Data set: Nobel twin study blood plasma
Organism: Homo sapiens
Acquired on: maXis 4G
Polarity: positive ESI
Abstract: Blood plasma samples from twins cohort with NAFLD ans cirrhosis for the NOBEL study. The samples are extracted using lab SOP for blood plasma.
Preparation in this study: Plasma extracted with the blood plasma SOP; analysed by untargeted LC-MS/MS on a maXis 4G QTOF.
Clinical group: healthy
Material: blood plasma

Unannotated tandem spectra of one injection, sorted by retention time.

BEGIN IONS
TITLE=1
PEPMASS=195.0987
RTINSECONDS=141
85.0656 20
93.0684 19
113.9419 19
126.9579 19
131.0043 22
134.9644 22
138.0676 14
139.0053 20
176.9985 7
186.0645 30
195.0976 100
END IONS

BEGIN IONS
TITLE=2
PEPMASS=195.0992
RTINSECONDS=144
81.0710 15
83.0213 18
83.9281 17
91.0558 18
110.0703 15
123.0127 13
125.9646 25
133.9700 23
135.0087 15
135.0475 14
136.0790 22
137.0537 17
139.0680 18
153.0531 13
189.0452 11
195.0963 100
END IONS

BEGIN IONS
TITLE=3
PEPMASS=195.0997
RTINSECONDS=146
80.0566 20
89.0615 23
97.9933 24
113.9628 29
121.0219 18
124.0397 27
135.0236 22
135.0447 36
138.0694 29
140.9515 17
149.0151 18
149.9933 20
150.9342 29
153.0524 11
154.1228 18
173.0127 26
174.8791 12
177.9574 20
195.1030 100
END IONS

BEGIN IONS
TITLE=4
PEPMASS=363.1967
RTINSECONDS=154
86.0965 100
110.0703 4
112.0920 4
130.0646 18
132.1019 33
159.0941 46
160.0925 8
166.0655 7
167.0974 5
170.0598 6
190.1248 4
205.0695 5
211.1185 5
216.1043 5
221.1003 4
233.1443 6
256.0791 5
260.1105 4
261.1181 6
296.1468 6
302.2038 4
309.6891 4
312.1363 4
313.1690 5
323.0468 4
323.6699 5
353.1917 5
361.2348 4
END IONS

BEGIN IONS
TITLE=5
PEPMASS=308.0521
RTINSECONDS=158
113.0129 10
123.0814 11
132.9806 10
140.0289 16
152.0288 23
154.0183 5
165.1058 11
169.0061 30
172.9352 9
175.0060 10
198.0332 100
199.0476 4
200.0318 9
207.0190 13
227.8569 7
238.0210 10
243.0758 11
273.3365 10
281.0231 7
283.0634 12
286.9814 19
308.0488 66
END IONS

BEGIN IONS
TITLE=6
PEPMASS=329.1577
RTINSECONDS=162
84.0789 11
95.0491 15
125.0945 5
154.9433 10
169.8777 6
171.0005 10
178.9989 15
179.1183 9
184.0196 12
184.0760 9
193.0816 9
197.0750 9
205.0768 9
207.0972 14
231.0637 9
235.0424 5
244.9625 12
247.0291 12
248.0501 13
250.8893 12
255.1184 17
262.0688 9
266.0361 9
270.1434 7
270.9238 12
281.0498 9
287.0566 11
288.0543 11
295.0335 10
309.0256 11
310.1828 9
312.7900 5
327.1134 8
329.1561 100
END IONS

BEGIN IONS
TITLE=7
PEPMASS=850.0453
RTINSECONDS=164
108.0419 9
124.9919 7
186.0356 7
228.9141 11
234.9674 9
245.9424 9
293.1703 8
295.9882 9
317.9409 7
318.9176 7
325.9449 10
363.0391 7
368.9299 6
447.0425 7
485.8689 9
494.1982 10
494.4951 6
511.9864 6
551.0714 7
586.3022 12
601.3172 10
612.7212 8
650.2253 8
666.0196 6
667.9287 8
675.9855 14
693.2949 6
698.4032 7
715.1811 7
725.6189 8
807.9980 100
809.0023 32
811.5695 8
812.8480 6
846.7492 8
850.0499 44
END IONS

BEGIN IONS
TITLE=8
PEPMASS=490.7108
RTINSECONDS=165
84.0810 10
108.0805 10
110.0717 22
112.0716 8
130.0651 15
130.1103 8
131.0667 11
170.0581 17
176.0365 10
182.0509 9
199.0688 8
210.1119 10
268.0615 12
296.1081 9
304.9440 8
306.9526 15
334.1081 10
340.1209 12
351.9620 8
365.1457 8
366.1199 11
367.1147 8
380.6680 9
403.1026 10
405.0035 8
419.1114 10
419.1862 9
425.6526 11
429.0277 9
429.2021 9
434.6652 11
436.1859 8
471.0830 8
482.4887 9
482.7102 8
490.7143 100
END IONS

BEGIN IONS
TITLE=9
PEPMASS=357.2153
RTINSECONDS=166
81.0697 4
84.0799 4
102.0916 4
103.9394 3
123.1179 22
130.9299 4
143.0963 19
144.0685 4
145.0501 6
148.9559 4
157.0110 5
159.0695 9
162.0760 4
176.0905 7
180.0734 5
184.1367 4
202.1094 31
202.8623 3
203.1085 4
216.1236 38
217.1403 3
222.9200 3
245.1500 5
250.1549 84
251.1640 9
255.0390 4
263.1660 7
270.0223 5
271.0088 3
285.1267 4
286.9891 4
298.2058 7
299.1413 5
312.0313 3
324.2232 4
357.2163 100
END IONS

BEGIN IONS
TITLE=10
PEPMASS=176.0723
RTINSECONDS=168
80.0500 3
92.9499 5
129.9206 4
130.0655 100
131.0674 11
133.9230 3
141.0984 3
176.0717 75
END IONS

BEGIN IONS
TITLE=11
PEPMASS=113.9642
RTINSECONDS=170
90.9467 8
113.9647 100
END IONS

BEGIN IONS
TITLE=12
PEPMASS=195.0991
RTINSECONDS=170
85.0246 80
114.9598 76
121.1019 68
125.0433 96
125.1165 26
126.9759 72
130.0525 60
135.1211 44
136.0866 64
152.9965 100
177.0287 66
END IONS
